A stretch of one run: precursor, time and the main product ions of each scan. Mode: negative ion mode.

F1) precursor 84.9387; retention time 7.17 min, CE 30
```
- '84.9387': 100
- '54.0791': 4
```

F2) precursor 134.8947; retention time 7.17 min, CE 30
```
- '134.8947': 100
- '117.9182': 1
```

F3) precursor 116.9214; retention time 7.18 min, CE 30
```
- '99.9257': 100
```

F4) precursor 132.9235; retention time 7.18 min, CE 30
```
- '115.9207': 100
- '132.9234': 33
- '100.9337': 25
- '116.9207': 2
```

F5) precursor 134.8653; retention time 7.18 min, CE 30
```
- '134.8665': 100
- '117.9180': 7
```

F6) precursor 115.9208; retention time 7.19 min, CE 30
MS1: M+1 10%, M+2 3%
```
- '115.9207': 100
- '99.9258': 4
```

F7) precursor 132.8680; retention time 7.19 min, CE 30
```
- '115.9208': 100
- '132.8680': 27
- '100.9337': 25
```

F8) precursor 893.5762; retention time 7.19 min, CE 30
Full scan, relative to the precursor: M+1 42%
```
- '893.5759': 100
- '171.0065': 75
- '152.9959': 34
- '801.5284': 29
- '96.9697': 4
- '802.5381': 2
- '227.2016': 2
- '116.9287': 2
- '349.1791': 2
- '199.1704': 2
- '819.5343': 2
- '213.1862': 2
- '255.2335': 2
```

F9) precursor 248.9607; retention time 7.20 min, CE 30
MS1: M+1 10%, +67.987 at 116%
```
- '112.9856': 100
- '226.9391': 6
- '226.9633': 3
```

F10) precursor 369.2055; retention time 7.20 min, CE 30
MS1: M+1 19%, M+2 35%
```
- '300.8113': 100
- '351.0696': 67
- '226.9394': 63
- '168.9890': 61
- '116.9290': 59
- '226.9638': 54
- '342.9019': 38
- '328.8052': 38
```

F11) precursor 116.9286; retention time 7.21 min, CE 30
```
- '116.9286': 100
- '99.9258': 2
```

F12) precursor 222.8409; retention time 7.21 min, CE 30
```
- '222.8408': 100
- '199.8511': 73
- '99.9258': 45
- '194.7744': 4
```

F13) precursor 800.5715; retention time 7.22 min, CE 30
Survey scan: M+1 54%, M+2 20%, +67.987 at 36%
```
- '116.9285': 100
- '117.9286': 5
- '99.9254': 3
- '134.8946': 2
```

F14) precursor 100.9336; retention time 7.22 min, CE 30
```
- '100.9336': 100
- '99.9258': 1
```

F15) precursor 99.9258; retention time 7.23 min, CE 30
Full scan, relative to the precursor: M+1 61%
```
- '99.9258': 100
- '83.9308': 3
```

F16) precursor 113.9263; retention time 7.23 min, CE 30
```
- '113.9263': 100
- '44.9982': 8
- '97.9311': 4
- '46.0015': 3
- '68.9958': 1
```

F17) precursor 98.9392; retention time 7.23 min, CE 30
```
- '98.9391': 100
- '97.9313': 1
- '98.9071': 1
- '99.0088': 1
```

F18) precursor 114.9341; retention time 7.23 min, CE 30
```
- '114.9341': 100
- '99.9258': 3
- '97.9314': 2
- '71.0138': 1
```

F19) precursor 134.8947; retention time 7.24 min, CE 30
```
- '134.8947': 100
- '117.9181': 1
```

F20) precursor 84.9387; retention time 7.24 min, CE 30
```
- '84.9387': 100
- '59.0476': 4
- '41.0144': 4
```

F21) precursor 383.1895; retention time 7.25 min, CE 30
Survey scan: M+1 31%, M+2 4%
```
- '383.1895': 100
- '116.9286': 64
- '339.1996': 18
- '84.9387': 16
- '100.9335': 16
- '321.1896': 6
- '99.9259': 5
- '365.1776': 4
```

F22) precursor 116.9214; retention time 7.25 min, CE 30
```
- '99.9258': 100
```

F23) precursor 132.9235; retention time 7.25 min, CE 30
```
- '115.9207': 100
- '132.9234': 33
- '100.9336': 25
- '116.9205': 3
```

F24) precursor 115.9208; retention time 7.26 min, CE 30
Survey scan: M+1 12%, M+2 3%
```
- '115.9207': 100
- '99.9258': 4
```

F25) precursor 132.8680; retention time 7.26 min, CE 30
```
- '115.9207': 100
- '100.9336': 24
- '132.8679': 15
```

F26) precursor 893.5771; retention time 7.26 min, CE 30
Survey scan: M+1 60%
```
- '893.5760': 100
- '171.0064': 70
- '152.9959': 30
- '801.5288': 26
- '96.9697': 2
- '802.5323': 2
- '227.2023': 2
- '819.5400': 2
```

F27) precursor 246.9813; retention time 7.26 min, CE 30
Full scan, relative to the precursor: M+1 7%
```
- '246.9813': 100
- '130.9926': 64
- '117.8232': 3
- '128.5558': 3
- '88.7744': 3
- '182.3395': 3
- '58.4233': 2
- '102.5622': 2
- '156.8697': 2
```

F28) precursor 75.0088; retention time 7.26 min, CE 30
```
- '75.0088': 100
- '40.4217': 1
```

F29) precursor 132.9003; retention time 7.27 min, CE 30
```
- '115.9207': 100
- '100.9336': 25
- '132.9005': 22
- '116.9205': 3
```

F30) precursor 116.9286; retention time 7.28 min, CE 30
```
- '116.9286': 100
- '99.9258': 2
```

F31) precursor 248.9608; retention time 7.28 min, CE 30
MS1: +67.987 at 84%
```
- '112.9856': 100
- '85.9749': 7
- '234.1509': 6
```

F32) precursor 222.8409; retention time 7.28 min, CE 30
```
- '222.8409': 100
- '199.8510': 60
- '99.9257': 43
- '129.0198': 6
- '174.1429': 4
```

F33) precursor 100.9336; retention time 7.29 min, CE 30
```
- '100.9336': 100
- '99.9259': 1
```

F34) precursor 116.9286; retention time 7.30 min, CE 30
```
- '59.0138': 100
- '101.9239': 44
- '71.0138': 13
- '73.0297': 12
```

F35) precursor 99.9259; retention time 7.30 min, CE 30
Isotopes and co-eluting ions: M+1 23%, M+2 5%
```
- '99.9258': 100
- '83.9309': 4
```

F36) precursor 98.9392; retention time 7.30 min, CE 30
```
- '98.9392': 100
- '97.9314': 1
- '99.0090': 1
```

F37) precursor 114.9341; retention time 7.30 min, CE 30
```
- '114.9341': 100
- '99.9259': 3
- '97.9313': 2
- '71.0138': 1
```

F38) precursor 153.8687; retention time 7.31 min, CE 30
```
- '153.8687': 100
- '46.9657': 1
- '70.9335': 1
- '78.0312': 1
```

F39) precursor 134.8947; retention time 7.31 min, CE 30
```
- '134.8947': 100
- '117.9181': 1
```

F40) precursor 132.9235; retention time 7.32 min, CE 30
```
- '115.9208': 100
- '132.9235': 33
- '100.9337': 25
- '116.9209': 2
```

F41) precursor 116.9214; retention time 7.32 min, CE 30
```
- '99.9258': 100
```

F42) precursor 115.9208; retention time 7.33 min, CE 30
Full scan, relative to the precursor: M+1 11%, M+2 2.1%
```
- '115.9208': 100
- '99.9258': 4
```

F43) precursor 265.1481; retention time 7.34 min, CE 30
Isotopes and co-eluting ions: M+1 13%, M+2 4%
```
- '265.1479': 100
- '96.9601': 15
```

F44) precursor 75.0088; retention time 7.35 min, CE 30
```
- '75.0088': 100
- '72.9931': 2
```

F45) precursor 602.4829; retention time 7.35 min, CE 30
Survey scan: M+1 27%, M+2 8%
```
- '602.4830': 100
- '66.9436': 5
- '255.2335': 2
- '226.9442': 1
- '269.2500': 1
- '372.8672': 1
- '350.2341': 1
```

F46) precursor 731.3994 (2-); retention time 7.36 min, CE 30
```
- '1198.7244': 100
- '1199.7245': 56
- '255.2332': 55
- '535.1077': 44
- '1242.7128': 30
- '1126.7037': 22
- '281.2488': 22
- '1243.7184': 19
- '1084.6943': 15
- '1127.7065': 11
- '620.8510': 11
- '684.6422': 11
- '403.0645': 10
- '621.3558': 9
- '256.2364': 9
- '421.0753': 8
- '1085.6910': 8
- '742.5771': 7
- '152.9956': 7
- '662.6111': 7
- '1036.6722': 7
- '279.2325': 6
```

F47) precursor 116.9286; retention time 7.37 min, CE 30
```
- '116.9286': 100
- '99.9259': 2
```

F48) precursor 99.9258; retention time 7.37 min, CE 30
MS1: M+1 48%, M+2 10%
```
- '99.9259': 100
- '83.9310': 3
- '87.9365': 1
- '91.0774': 1
```

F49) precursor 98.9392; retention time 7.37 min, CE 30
```
- '98.9392': 100
- '55.0190': 1
- '71.0138': 1
```

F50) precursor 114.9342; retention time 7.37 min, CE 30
```
- '114.9341': 100
- '97.9314': 2
- '99.9258': 1
```

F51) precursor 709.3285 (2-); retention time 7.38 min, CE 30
```
- '709.3275': 100
- '255.2337': 4
- '241.2170': 4
- '256.2370': 3
- '242.2205': 2
- '444.0836': 2
- '974.5720': 2
- '1198.6952': 2
- '1154.6882': 1
- '662.6015': 1
```

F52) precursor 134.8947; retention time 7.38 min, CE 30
```
- '134.8947': 100
- '117.9178': 1
```

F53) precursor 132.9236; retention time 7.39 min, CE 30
```
- '115.9208': 100
- '132.9235': 31
- '100.9337': 24
- '116.9205': 2
```

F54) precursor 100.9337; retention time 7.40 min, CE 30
```
- '100.9336': 100
- '99.9257': 1
```

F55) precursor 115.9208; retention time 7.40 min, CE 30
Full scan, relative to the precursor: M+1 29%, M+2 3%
```
- '115.9208': 100
- '99.9258': 11
```

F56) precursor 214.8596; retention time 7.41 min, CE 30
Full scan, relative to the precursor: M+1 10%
```
- '214.8596': 100
- '197.8568': 93
- '116.9287': 20
- '114.9342': 19
- '197.8801': 4
- '171.8676': 3
- '168.8616': 3
- '198.8587': 2
- '59.0138': 2
- '174.8314': 2
- '48.9395': 2
```

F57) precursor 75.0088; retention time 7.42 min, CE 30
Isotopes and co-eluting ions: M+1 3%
```
- '75.0088': 100
- '72.9932': 2
```

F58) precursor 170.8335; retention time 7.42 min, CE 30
```
- '170.8335': 100
- '126.8805': 2
- '65.0143': 2
- '109.0658': 1
- '52.0614': 1
- '144.0210': 1
- '48.9221': 1
- '83.0105': 1
- '83.1115': 1
```

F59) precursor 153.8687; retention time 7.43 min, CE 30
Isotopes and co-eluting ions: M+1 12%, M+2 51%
```
- '153.8688': 100
- '112.0405': 2
- '82.0297': 1
- '115.8993': 1
```

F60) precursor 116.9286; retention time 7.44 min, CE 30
```
- '116.9286': 100
- '99.9259': 2
```

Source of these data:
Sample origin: Lacticaseibacillus casei
Instrument: Thermo Orbitrap Exploris 120
Time: 2 hours
Treatment: hydrogen peroxide oxidative stress
Material: bacterial cells
Medium: MRS
Method: negative ion mode, reversed phase
Dose: 1.5 mM
Genotype: evolved strain
Title: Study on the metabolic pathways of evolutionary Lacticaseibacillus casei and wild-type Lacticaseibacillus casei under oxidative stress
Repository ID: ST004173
